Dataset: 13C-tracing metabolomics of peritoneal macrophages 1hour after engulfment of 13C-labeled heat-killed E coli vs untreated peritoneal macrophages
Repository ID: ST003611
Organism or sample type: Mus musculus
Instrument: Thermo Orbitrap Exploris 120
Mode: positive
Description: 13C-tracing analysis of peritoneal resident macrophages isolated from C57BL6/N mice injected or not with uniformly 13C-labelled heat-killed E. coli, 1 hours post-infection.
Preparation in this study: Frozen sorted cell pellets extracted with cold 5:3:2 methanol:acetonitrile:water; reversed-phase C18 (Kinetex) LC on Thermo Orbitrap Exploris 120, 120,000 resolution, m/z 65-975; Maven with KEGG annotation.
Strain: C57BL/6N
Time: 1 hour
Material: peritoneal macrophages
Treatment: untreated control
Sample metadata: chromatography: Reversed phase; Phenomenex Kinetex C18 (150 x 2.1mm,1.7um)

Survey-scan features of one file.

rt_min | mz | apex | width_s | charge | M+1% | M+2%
2.19 | 295.190 | 1.0e5 | 1 | - | - | -
2.19 | 195.993 | 8.3e4 | 9 | - | - | -
2.19 | 78.281 | 7.4e4 | 12 | - | - | -
2.19 | 378.212 | 6.6e4 | 1 | - | - | -
2.19 | 857.587 | 6.1e4 | 2 | - | - | -
2.20 | 300.290 | 1.2e6 | 2 | 1 | 18 | -
2.20 | 376.306 | 1.2e6 | 2 | 1 | 21 | -
2.20 | 337.105 | 4.8e5 | 1 | - | - | -
2.20 | 492.390 | 4.4e5 | 2 | 1 | 27 | -
2.20 | 448.363 | 4.1e5 | 2 | 1 | 24 | -
2.20 | 297.242 | 2.7e5 | 15 | - | - | -
2.20 | 404.337 | 2.5e5 | 2 | 1 | 27 | -
2.20 | 835.605 | 2.4e5 | 20 | - | - | -
2.20 | 288.253 | 1.8e5 | 2 | - | - | -
2.20 | 341.269 | 1.6e5 | 2 | - | - | -
2.20 | 322.272 | 1.6e5 | 1 | - | - | -
2.20 | 417.282 | 1.1e5 | 2 | - | - | -
2.20 | 461.309 | 9.1e4 | 1 | - | - | -
2.20 | 820.586 | 8.0e4 | 16 | - | - | -
2.20 | 485.288 | 7.7e4 | 1 | - | - | -
2.20 | 285.206 | 2.2e5 | 2 | - | - | -
2.20 | 191.179 | 1.6e5 | 2 | - | - | -
2.20 | 249.183 | 1.4e5 | 2 | - | - | -
2.20 | 227.201 | 1.3e5 | 4 | - | - | -
2.20 | 373.256 | 1.3e5 | 1 | - | - | -
2.20 | 329.230 | 1.2e5 | 2 | - | - | -
2.20 | 330.264 | 8.6e4 | 1 | - | - | -
2.20 | 368.301 | 8.3e4 | 1 | - | - | -
2.20 | 763.531 | 6.9e4 | 2 | - | - | -
2.20 | 379.282 | 6.1e4 | 1 | - | - | -
2.20 | 311.222 | 5.8e4 | 2 | - | - | -
2.20 | 302.233 | 4.3e5 | 2 | 1 | 22 | -
2.20 | 327.271 | 1.6e5 | 22 | - | - | -
2.20 | 283.263 | 1.5e5 | 15 | - | - | -
2.20 | 99.014 | 1.4e5 | 2 | - | - | -
2.20 | 537.166 | 6.8e4 | 7 | - | - | -
2.21 | 253.216 | 1.3e5 | 3 | - | - | -
2.21 | 281.248 | 1.1e6 | 2 | 1 | 22 | -
2.21 | 317.269 | 3.2e5 | 1 | - | - | -
2.21 | 263.237 | 2.2e5 | 2 | - | - | -
2.21 | 361.233 | 1.9e5 | 2 | - | - | -
2.21 | 227.124 | 1.7e5 | 2 | - | - | -
2.21 | 412.215 | 1.2e5 | 1 | - | - | -
2.21 | 111.117 | 1.0e5 | 2 | - | - | -
2.22 | 193.122 | 9.4e5 | 2 | 1 | 14 | -
2.22 | 209.154 | 5.4e5 | 2 | - | - | -
2.22 | 231.232 | 2.3e5 | 2 | - | - | -
2.22 | 213.221 | 1.0e5 | 3 | - | - | -
2.22 | 253.253 | 7.9e4 | 1 | - | - | -
2.22 | 402.409 | 7.1e5 | 2 | 1 | 29 | -
2.22 | 705.526 | 6.9e5 | 13 | - | - | -
2.22 | 149.060 | 5.6e5 | 2 | - | - | -
2.22 | 751.547 | 5.3e5 | 19 | - | - | -
2.22 | 182.009 | 1.7e5 | 2 | - | - | -
2.22 | 95.049 | 1.6e5 | 1 | - | - | -
2.22 | 199.169 | 1.6e5 | 5 | - | - | -
2.22 | 339.250 | 1.3e5 | 3 | - | - | -
2.22 | 244.227 | 1.2e5 | 1 | - | - | -
2.22 | 780.590 | 1.0e5 | 9 | - | - | -
2.22 | 291.193 | 8.8e4 | 5 | - | - | -
2.22 | 524.275 | 8.4e4 | 1 | - | - | -
2.22 | 371.196 | 6.9e4 | 1 | - | - | -
2.22 | 224.988 | 6.3e4 | 11 | - | - | -
2.22 | 759.637 | 6.2e4 | 3 | - | - | -
2.22 | 775.641 | 5.7e4 | 2 | - | - | -
2.23 | 201.185 | 2.3e5 | 2 | - | - | -
2.23 | 149.023 | 1.9e5 | 1 | - | - | -
2.23 | 279.159 | 1.7e5 | 2 | - | - | -
2.23 | 531.408 | 1.4e5 | 11 | - | - | -
2.23 | 406.748 | 1.0e5 | 10 | - | - | -
2.23 | 281.138 | 2.0e5 | 1 | - | - | -
2.23 | 777.563 | 1.5e5 | 22 | - | - | -
2.23 | 99.014 | 9.9e4 | 3 | - | - | -
2.23 | 197.190 | 8.5e4 | 3 | - | - | -
2.23 | 112.520 | 7.9e4 | 4 | - | - | -
2.23 | 491.204 | 7.0e4 | 1 | - | - | -
2.23 | 88.509 | 6.7e4 | 6 | - | - | -
2.23 | 786.657 | 6.3e4 | 2 | - | - | -
2.23 | 810.528 | 6.1e4 | 4 | - | - | -
2.23 | 135.081 | 5.7e4 | 2 | - | - | -
2.24 | 128.118 | 5.8e5 | 2 | - | - | -
2.24 | 97.076 | 5.6e5 | 1 | - | - | -
2.24 | 153.113 | 4.3e5 | 1 | - | - | -
2.24 | 151.098 | 3.5e5 | 4 | - | - | -
2.24 | 163.098 | 3.5e5 | 3 | - | - | -
2.24 | 74.060 | 2.8e5 | 1 | - | - | -
2.24 | 155.129 | 2.4e5 | 1 | - | - | -
2.24 | 103.087 | 1.9e5 | 4 | - | - | -
2.24 | 205.159 | 1.7e5 | 2 | - | - | -
2.24 | 179.093 | 1.7e5 | 1 | - | - | -
2.24 | 123.079 | 1.5e5 | 2 | - | - | -
2.24 | 194.140 | 1.4e5 | 1 | - | - | -
2.24 | 76.039 | 1.3e5 | 2 | - | - | -
2.24 | 161.082 | 1.3e5 | 2 | - | - | -
2.24 | 192.124 | 1.2e5 | 1 | - | - | -
2.24 | 279.102 | 9.6e4 | 1 | - | - | -
2.24 | 385.293 | 7.9e4 | 4 | - | - | -
2.24 | 424.363 | 7.7e4 | 3 | - | - | -
2.24 | 279.093 | 7.7e4 | 18 | - | - | -
2.24 | 363.251 | 6.4e4 | 4 | - | - | -
2.24 | 298.246 | 5.9e4 | 5 | - | - | -
2.24 | 372.362 | 5.7e4 | 4 | - | - | -
2.24 | 110.071 | 1.1e6 | 1 | - | - | -
2.24 | 126.103 | 8.4e5 | 1 | - | - | -
2.24 | 101.071 | 7.4e5 | 1 | - | - | -
2.24 | 111.092 | 6.8e5 | 1 | - | - | -
2.24 | 87.092 | 6.8e5 | 1 | - | - | -
2.24 | 138.103 | 2.0e5 | 5 | - | - | -
2.24 | 186.185 | 1.1e5 | 4 | - | - | -
2.24 | 429.319 | 9.9e4 | 5 | - | - | -
2.24 | 611.857 | 9.9e4 | 1 | - | - | -
2.24 | 114.092 | 9.6e4 | 92 | - | - | -
2.24 | 111.519 | 7.0e4 | 6 | - | - | -
2.24 | 102.034 | 6.7e4 | 2 | - | - | -
2.24 | 644.391 | 5.9e4 | 1 | - | - | -
2.25 | 754.537 | 8.4e5 | 18 | 1 | 45 | -
2.25 | 400.378 | 2.9e5 | 2 | - | - | -
2.25 | 770.607 | 1.5e5 | 6 | - | - | -
2.25 | 622.409 | 1.1e5 | 5 | - | - | -
2.25 | 589.844 | 9.5e4 | 1 | - | - | -
2.25 | 385.346 | 8.4e4 | 22 | - | - | -
2.25 | 119.014 | 8.1e4 | 12 | - | - | -
2.25 | 180.990 | 6.0e4 | 11 | - | - | -
2.25 | 768.590 | 6.3e5 | 20 | - | - | -
2.25 | 830.569 | 5.5e5 | 9 | 1 | 55 | -
2.25 | 832.586 | 5.5e5 | 16 | 1 | 59 | -
2.25 | 804.553 | 5.1e5 | 14 | - | - | -
2.25 | 756.554 | 4.9e5 | 26 | - | - | -
2.25 | 726.505 | 4.6e5 | 5 | - | - | -
2.25 | 834.602 | 4.3e5 | 17 | - | - | -
2.25 | 553.390 | 3.1e5 | 8 | 1 | 38 | -
2.25 | 233.117 | 2.8e5 | 1 | - | - | -
2.25 | 828.553 | 2.2e5 | 11 | 1 | 46 | -
2.25 | 560.502 | 1.9e5 | 4 | 1 | 38 | -
2.25 | 854.569 | 1.9e5 | 12 | - | - | -
2.25 | 164.083 | 1.8e5 | 1 | - | - | -
2.25 | 114.066 | 1.8e5 | 57 | - | - | -
2.25 | 816.589 | 1.8e5 | 8 | 1 | 54 | -
2.25 | 772.526 | 1.7e5 | 17 | - | - | -
2.25 | 510.356 | 1.6e5 | 5 | 1 | 43 | -
2.25 | 427.267 | 1.5e5 | 10 | - | - | -
2.25 | 321.204 | 1.4e5 | 4 | - | - | -
2.25 | 321.240 | 1.2e5 | 10 | - | - | -
2.25 | 742.574 | 1.1e5 | 15 | - | - | -
2.25 | 740.557 | 1.1e5 | 12 | 1 | 54 | -
2.25 | 235.133 | 9.8e4 | 1 | - | - | -
2.25 | 748.582 | 9.1e4 | 6 | - | - | -
2.25 | 802.537 | 8.6e4 | 8 | - | - | -
2.25 | 554.288 | 8.3e4 | 2 | - | - | -
2.25 | 778.538 | 7.5e4 | 18 | - | - | -
2.25 | 739.547 | 7.0e4 | 3 | - | - | -
2.25 | 823.641 | 6.8e4 | 8 | - | - | -
2.25 | 301.274 | 6.5e4 | 2 | - | - | -
2.25 | 798.628 | 5.9e4 | 4 | - | - | -
2.25 | 800.616 | 5.7e4 | 5 | - | - | -
2.25 | 255.232 | 1.6e5 | 2 | - | - | -
2.25 | 198.185 | 1.4e5 | 1 | - | - | -
2.25 | 315.196 | 1.3e5 | 1 | - | - | -
2.25 | 545.818 | 1.1e5 | 1 | - | - | -
2.25 | 447.347 | 1.1e5 | 21 | - | - | -
2.25 | 567.831 | 1.1e5 | 1 | 2 | 93 | -
2.25 | 602.448 | 1.1e5 | 1 | - | - | -
2.25 | 140.068 | 9.9e4 | 9 | - | - | -
2.25 | 538.398 | 9.0e4 | 5 | - | - | -
2.25 | 683.973 | 8.8e4 | 3 | 2 | 70 | -
2.25 | 727.631 | 8.5e4 | 16 | - | - | -
2.25 | 383.277 | 7.6e4 | 2 | - | - | -
2.25 | 243.211 | 7.0e4 | 7 | - | - | -
2.26 | 122.071 | 4.4e5 | 2 | - | - | -
2.26 | 74.060 | 2.6e5 | 2 | - | - | -
2.26 | 115.076 | 1.3e5 | 1 | - | - | -
2.26 | 565.353 | 9.1e4 | 1 | - | - | -
2.26 | 211.169 | 8.6e4 | 6 | - | - | -
2.26 | 478.293 | 8.0e4 | 1 | - | - | -
2.26 | 543.340 | 7.8e4 | 1 | - | - | -
2.26 | 101.071 | 8.9e5 | 1 | - | - | -
2.26 | 126.103 | 8.0e5 | 2 | - | - | -
2.26 | 128.118 | 7.7e5 | 2 | - | - | -
2.26 | 87.092 | 7.4e5 | 2 | - | - | -
2.26 | 111.092 | 5.9e5 | 2 | - | - | -
2.26 | 101.035 | 5.6e5 | 4 | - | - | -
2.26 | 371.117 | 1.9e5 | 1 | - | - | -
2.26 | 558.421 | 1.4e5 | 2 | - | - | -
2.26 | 523.805 | 1.1e5 | 1 | - | - | -
2.26 | 790.576 | 8.5e4 | 4 | - | - | -
2.26 | 327.289 | 8.5e4 | 1 | - | - | -
2.26 | 327.214 | 7.2e4 | 2 | - | - | -
2.27 | 407.183 | 6.2e5 | 1 | 1 | 28 | -
2.27 | 312.362 | 4.8e5 | 2 | 1 | 25 | -
2.27 | 112.087 | 4.3e5 | 2 | - | - | -
2.27 | 153.113 | 4.0e5 | 2 | - | - | -
2.27 | 561.231 | 1.6e5 | 1 | - | - | -
2.27 | 205.017 | 1.4e5 | 12 | - | - | -
2.27 | 563.377 | 1.2e5 | 1 | - | - | -
2.27 | 556.275 | 9.5e4 | 1 | - | - | -
2.27 | 140.118 | 8.5e4 | 3 | - | - | -
2.27 | 400.266 | 7.3e4 | 3 | - | - | -
2.27 | 77.999 | 7.1e4 | 3 | - | - | -
2.27 | 521.327 | 6.1e4 | 1 | - | - | -
2.27 | 147.080 | 5.9e4 | 1 | - | - | -
2.27 | 333.146 | 6.3e5 | 1 | 1 | 21 | -
2.27 | 311.164 | 5.4e5 | 2 | 1 | 26 | -
2.27 | 319.224 | 2.8e5 | 4 | 1 | 20 | -
2.27 | 475.324 | 2.7e5 | 2 | - | - | -
2.27 | 757.557 | 2.3e5 | 17 | - | - | -
2.27 | 272.222 | 2.2e5 | 2 | - | - | -
2.27 | 514.395 | 2.1e5 | 2 | - | - | -
2.27 | 537.395 | 2.0e5 | 7 | - | - | -
2.27 | 727.509 | 2.0e5 | 7 | - | - | -
2.27 | 796.584 | 1.9e5 | 15 | - | - | -
2.27 | 519.351 | 1.8e5 | 2 | - | - | -
2.27 | 856.584 | 1.6e5 | 14 | 1 | 50 | -
2.27 | 536.166 | 1.5e5 | 6 | - | - | -
2.27 | 430.259 | 1.3e5 | 1 | - | - | -
2.27 | 748.528 | 8.3e4 | 22 | - | - | -
2.27 | 891.515 | 8.2e4 | 14 | - | - | -
2.27 | 719.629 | 7.0e4 | 10 | - | - | -
2.27 | 342.300 | 6.0e4 | 1 | - | - | -
2.28 | 197.154 | 4.0e5 | 1 | - | - | -
2.28 | 690.507 | 3.1e5 | 21 | - | - | -
2.28 | 470.369 | 3.0e5 | 2 | 1 | 35 | -
2.28 | 539.857 | 1.8e5 | 2 | 2 | 47 | -
2.28 | 537.380 | 1.3e5 | 1 | - | - | -
2.28 | 771.609 | 7.8e4 | 8 | - | - | -
2.28 | 209.154 | 8.5e5 | 2 | 1 | 14 | -
2.28 | 99.056 | 6.6e5 | 1 | - | - | -
2.28 | 431.298 | 3.4e5 | 2 | 1 | 22 | -
2.28 | 426.343 | 2.5e5 | 2 | - | - | -
2.28 | 271.227 | 2.4e5 | 2 | - | - | -
2.28 | 419.183 | 1.4e5 | 2 | - | - | -
2.28 | 414.228 | 1.1e5 | 1 | - | - | -
2.28 | 723.618 | 6.5e4 | 16 | - | - | -
2.29 | 382.316 | 2.4e5 | 2 | - | - | -
2.29 | 517.844 | 2.1e5 | 2 | 2 | 61 | -
2.29 | 559.518 | 1.7e5 | 9 | 1 | 39 | -
2.29 | 238.217 | 1.7e5 | 2 | - | - | -
2.29 | 515.366 | 1.3e5 | 1 | 2 | 63 | -
2.29 | 520.322 | 9.2e4 | 1 | - | - | -
2.29 | 112.520 | 8.3e4 | 8 | - | - | -
2.29 | 773.529 | 8.2e4 | 12 | - | - | -
2.29 | 727.546 | 6.3e4 | 42 | - | - | -
2.29 | 385.293 | 6.1e4 | 3 | - | - | -
2.29 | 243.136 | 1.0e6 | 1 | 1 | 12 | -
2.29 | 343.246 | 4.4e5 | 2 | - | - | -
2.29 | 387.272 | 4.3e5 | 2 | - | - | -
2.29 | 495.831 | 3.3e5 | 2 | 2 | 37 | -
2.29 | 338.290 | 2.0e5 | 1 | - | - | -
2.29 | 207.138 | 1.8e5 | 2 | - | - | -
2.29 | 498.309 | 1.5e5 | 1 | 2 | 40 | -
2.29 | 444.405 | 1.1e5 | 2 | - | - | -
2.29 | 118.528 | 1.0e5 | 9 | - | - | -
2.29 | 661.959 | 9.6e4 | 3 | 2 | 92 | -
2.29 | 91.505 | 7.1e4 | 5 | - | - | -
2.29 | 299.219 | 3.3e5 | 2 | - | - | -
2.29 | 493.353 | 1.8e5 | 2 | 2 | 54 | -
2.29 | 277.237 | 1.1e5 | 1 | - | - | -
2.29 | 211.109 | 1.0e5 | 1 | - | - | -
2.29 | 395.363 | 7.1e4 | 1 | - | - | -
2.29 | 102.034 | 6.2e4 | 2 | - | - | -
2.30 | 289.154 | 4.9e5 | 1 | - | - | -
2.30 | 473.818 | 4.1e5 | 2 | 2 | 46 | -
2.30 | 471.340 | 2.5e5 | 2 | 2 | 53 | -
2.30 | 200.201 | 2.0e5 | 2 | - | - | -
2.30 | 241.177 | 1.9e5 | 2 | - | - | -
2.30 | 476.296 | 1.8e5 | 1 | 2 | 31 | -
2.30 | 219.195 | 1.1e5 | 1 | - | - | -
2.30 | 294.264 | 1.0e5 | 1 | - | - | -
2.30 | 407.756 | 1.0e5 | 13 | - | - | -
2.30 | 659.482 | 9.6e4 | 3 | 2 | 71 | -
2.30 | 343.225 | 8.9e4 | 1 | - | - | -
2.30 | 577.335 | 8.6e4 | 2 | - | - | -
2.30 | 312.230 | 8.5e4 | 1 | - | - | -
2.30 | 434.305 | 6.3e4 | 6 | - | - | -
2.30 | 330.181 | 6.3e4 | 1 | - | - | -
2.30 | 377.266 | 5.9e4 | 5 | - | - | -
2.30 | 530.288 | 3.7e5 | 2 | 1 | 26 | -
2.30 | 449.327 | 2.5e5 | 2 | 2 | 41 | -
2.30 | 167.129 | 2.3e5 | 3 | - | - | -
2.30 | 454.283 | 1.7e5 | 1 | - | - | -
2.30 | 179.093 | 1.5e5 | 6 | - | - | -
2.30 | 192.124 | 1.2e5 | 8 | - | - | -
2.30 | 178.109 | 1.1e5 | 5 | - | - | -
2.30 | 179.129 | 9.2e4 | 5 | - | - | -
2.30 | 206.140 | 8.6e4 | 3 | - | - | -
2.30 | 537.536 | 7.2e4 | 6 | - | - | -
2.30 | 190.109 | 6.2e4 | 5 | - | - | -
2.31 | 451.805 | 4.3e5 | 2 | 2 | 46 | -
2.31 | 311.176 | 7.8e4 | 1 | - | - | -
2.31 | 229.216 | 7.7e4 | 2 | - | - | -
2.31 | 429.792 | 3.8e5 | 2 | 2 | 45 | -
2.31 | 249.185 | 2.3e5 | 2 | - | - | -
2.31 | 204.138 | 2.2e5 | 1 | - | - | -
2.31 | 432.269 | 2.2e5 | 2 | 2 | 41 | -
2.31 | 111.522 | 2.1e5 | 7 | - | - | -
2.31 | 427.314 | 1.8e5 | 1 | 2 | 44 | -
2.31 | 841.550 | 8.9e4 | 1 | - | - | -
2.31 | 277.180 | 6.0e4 | 1 | - | - | -
2.32 | 611.185 | 2.3e5 | 13 | - | - | -
2.32 | 410.256 | 2.3e5 | 2 | 2 | 33 | -
2.32 | 322.272 | 1.9e5 | 5 | - | - | -
2.32 | 300.290 | 1.9e5 | 2 | - | - | -
2.32 | 792.569 | 1.9e5 | 1 | - | - | -
2.32 | 265.144 | 1.9e5 | 1 | - | - | -
2.32 | 797.525 | 1.6e5 | 2 | - | - | -
2.32 | 183.988 | 7.2e4 | 8 | - | - | -
2.32 | 642.424 | 7.0e4 | 2 | - | - | -
2.32 | 748.583 | 6.6e4 | 3 | - | - | -
2.32 | 315.235 | 6.3e4 | 2 | - | - | -
2.32 | 113.071 | 1.2e6 | 2 | - | - | -
2.32 | 407.778 | 2.6e5 | 1 | 2 | 37 | -
2.32 | 161.082 | 1.3e5 | 6 | - | - | -
2.32 | 371.240 | 6.9e4 | 1 | - | - | -
2.33 | 335.219 | 7.7e5 | 3 | 1 | 19 | 14
2.33 | 162.104 | 3.8e5 | 1 | - | - | -
2.33 | 753.498 | 2.7e5 | 2 | 1 | 35 | -
2.33 | 748.544 | 2.5e5 | 2 | 1 | 48 | -
2.33 | 330.264 | 1.7e5 | 3 | - | - | -
2.33 | 639.946 | 1.6e5 | 3 | 2 | 81 | -
2.33 | 637.469 | 1.3e5 | 3 | 2 | 93 | -
2.33 | 664.464 | 6.3e4 | 1 | - | - | -
2.33 | 365.136 | 1.0e6 | 2 | 1 | 21 | -
2.33 | 111.092 | 8.0e5 | 2 | - | - | -
2.33 | 153.114 | 5.1e5 | 2 | - | - | -
2.33 | 155.129 | 2.3e5 | 6 | - | - | -
2.33 | 702.214 | 2.1e5 | 3 | 1 | 64 | 42
2.33 | 707.169 | 1.6e5 | 3 | 1 | 65 | 43
2.33 | 163.075 | 1.4e5 | 2 | - | - | -
2.33 | 152.118 | 1.1e5 | 5 | - | - | -
2.33 | 343.154 | 8.5e4 | 1 | - | - | -
2.33 | 613.182 | 6.0e4 | 12 | - | - | -
2.34 | 209.154 | 4.6e5 | 1 | - | - | -
2.34 | 709.471 | 3.3e5 | 2 | 1 | 31 | -
2.34 | 289.237 | 1.6e5 | 2 | - | - | -
2.34 | 609.340 | 1.3e5 | 1 | - | - | -
2.34 | 145.122 | 9.0e4 | 1 | - | - | -
2.34 | 620.437 | 7.5e4 | 2 | - | - | -
2.34 | 311.219 | 6.3e5 | 2 | 1 | 18 | -
2.34 | 111.522 | 1.6e5 | 5 | - | - | -
2.34 | 334.295 | 1.3e5 | 2 | - | - | -
2.34 | 445.256 | 1.3e5 | 1 | - | - | -
2.34 | 576.411 | 1.2e5 | 1 | - | - | -
2.34 | 581.366 | 8.9e4 | 1 | - | - | -
2.34 | 197.154 | 8.1e4 | 2 | - | - | -
2.34 | 660.490 | 6.2e5 | 2 | 1 | 32 | -
2.34 | 444.309 | 6.0e5 | 1 | - | - | -
2.34 | 665.445 | 5.1e5 | 2 | 1 | 38 | -
2.34 | 691.511 | 1.3e5 | 21 | 1 | 54 | -
2.34 | 618.435 | 1.2e5 | 4 | - | - | -
2.34 | 537.340 | 1.1e5 | 1 | - | - | -
2.35 | 616.463 | 8.9e5 | 2 | 1 | 31 | 9
2.35 | 101.071 | 8.1e5 | 2 | - | - | -
2.35 | 621.419 | 6.6e5 | 2 | 1 | 31 | -
2.35 | 383.204 | 4.4e5 | 2 | 1 | 21 | -
2.35 | 401.341 | 4.2e5 | 3 | 1 | 34 | -
2.35 | 149.082 | 1.7e5 | 8 | - | - | -
2.35 | 361.222 | 1.3e5 | 2 | - | - | -
2.35 | 532.385 | 1.1e5 | 1 | - | - | -
2.35 | 99.014 | 8.9e4 | 1 | - | - | -
2.35 | 701.532 | 5.7e4 | 3 | - | - | -
2.35 | 221.154 | 8.1e5 | 2 | 1 | 14 | -
2.35 | 282.279 | 4.2e5 | 5 | 1 | 24 | -
2.35 | 493.314 | 1.7e5 | 1 | - | - | -
2.35 | 449.287 | 1.5e5 | 2 | - | - | -
2.35 | 612.904 | 1.0e5 | 1 | - | - | -
2.35 | 488.358 | 9.5e4 | 1 | - | - | -
2.35 | 620.912 | 9.4e4 | 1 | - | - | -
2.36 | 572.437 | 1.1e6 | 2 | 1 | 32 | -
2.36 | 577.393 | 8.4e5 | 2 | 1 | 31 | -
2.36 | 405.261 | 2.6e5 | 1 | 1 | 26 | -
2.36 | 617.933 | 2.3e5 | 3 | 1 | 23 | -
2.36 | 615.456 | 1.4e5 | 3 | 2 | 74 | -
2.36 | 444.332 | 1.1e5 | 1 | - | - | -
2.36 | 400.306 | 7.6e4 | 1 | - | - | -
2.36 | 620.411 | 7.2e4 | 3 | - | - | -
2.36 | 361.235 | 1.8e5 | 2 | - | - | -
2.36 | 590.891 | 1.6e5 | 1 | 2 | 56 | -
2.36 | 588.414 | 1.1e5 | 1 | - | - | -
2.36 | 725.625 | 1.0e5 | 22 | - | - | -
2.36 | 228.232 | 8.5e4 | 4 | - | - | -
2.36 | 356.279 | 7.7e4 | 1 | - | - | -
2.36 | 730.430 | 6.4e4 | 1 | - | - | -
2.36 | 850.555 | 6.3e4 | 15 | - | - | -
2.36 | 727.451 | 6.2e4 | 1 | - | - | -
2.37 | 533.366 | 1.1e6 | 2 | 1 | 29 | 4
2.37 | 99.014 | 7.9e4 | 7 | - | - | -
2.37 | 175.098 | 7.6e4 | 8 | - | - | -
2.37 | 467.358 | 7.1e4 | 1 | - | - | -
2.37 | 556.442 | 6.7e4 | 1 | - | - | -
2.37 | 202.109 | 6.5e4 | 5 | - | - | -
2.37 | 610.184 | 4.7e5 | 14 | - | - | -
2.37 | 233.190 | 2.6e5 | 1 | - | - | -
2.37 | 568.878 | 2.1e5 | 2 | 2 | 50 | -
2.37 | 566.401 | 1.5e5 | 1 | 2 | 60 | -
2.37 | 683.424 | 1.1e5 | 1 | 2 | 79 | -
2.37 | 512.416 | 9.9e4 | 1 | - | - | -
2.37 | 707.915 | 9.8e4 | 1 | 2 | 120 | -
2.37 | 705.438 | 7.9e4 | 1 | - | - | -
2.38 | 546.865 | 2.5e5 | 2 | 2 | 69 | -
2.38 | 544.388 | 2.2e5 | 2 | 2 | 53 | -
2.38 | 661.411 | 1.3e5 | 1 | - | - | -
